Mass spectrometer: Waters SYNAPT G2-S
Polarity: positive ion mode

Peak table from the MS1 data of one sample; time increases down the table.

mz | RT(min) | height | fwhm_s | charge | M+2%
397.309 | 7.19 | 8.1e2 | 12 | - | -
467.224 | 7.25 | 1.7e3 | 40 | - | -
347.183 | 7.25 | 1.7e3 | 37 | - | -
331.151 | 7.25 | 6.8e2 | 25 | - | -
457.236 | 7.25 | 5.1e2 | 37 | - | -
259.095 | 7.25 | 5.0e2 | 25 | - | -
371.258 | 7.33 | 2.0e3 | 81 | - | -
517.239 | 7.33 | 1.4e3 | 33 | - | -
367.266 | 7.33 | 1.1e3 | 13 | - | -
297.184 | 7.33 | 6.4e2 | 20 | - | -
471.256 | 7.33 | 5.4e2 | 28 | - | -
527.244 | 7.33 | 4.0e2 | 28 | - | -
635.375 | 7.39 | 1.9e3 | 12 | - | -
383.166 | 7.39 | 1.7e3 | 20 | - | -
469.239 | 7.39 | 1.4e3 | 40 | - | -
383.330 | 7.39 | 1.4e3 | 32 | - | -
289.140 | 7.39 | 6.2e2 | 17 | - | -
401.231 | 7.39 | 6.1e2 | 25 | - | -
315.197 | 7.39 | 6.0e2 | 28 | - | -
525.234 | 7.39 | 4.2e2 | 36 | - | -
112.966 | 7.39 | 3.2e2 | 51 | - | -
271.188 | 7.47 | 2.7e3 | 16 | - | -
589.296 | 7.47 | 2.6e3 | 12 | - | -
217.032 | 7.47 | 1.8e3 | 20 | - | -
495.255 | 7.47 | 9.8e2 | 25 | - | -
519.254 | 7.53 | 1.4e3 | 13 | - | -
435.175 | 7.53 | 7.3e2 | 25 | - | -
507.255 | 7.53 | 6.2e2 | 16 | - | -
282.223 | 7.53 | 4.7e2 | 36 | - | -
405.223 | 7.61 | 1.8e3 | 23 | - | -
149.023 | 7.61 | 1.3e3 | 12 | - | -
493.274 | 7.66 | 2.3e3 | 40 | 1 | -
537.303 | 7.66 | 1.1e3 | 12 | - | -
443.202 | 7.66 | 1.0e3 | 31 | - | -
433.183 | 7.66 | 5.3e2 | 20 | - | -
497.267 | 7.66 | 4.4e2 | 31 | - | -
357.203 | 7.66 | 2.7e2 | 44 | - | -
228.269 | 7.72 | 1.8e3 | 20 | - | -
126.960 | 7.72 | 6.1e2 | 36 | - | -
505.277 | 7.80 | 8.1e2 | 15 | - | -
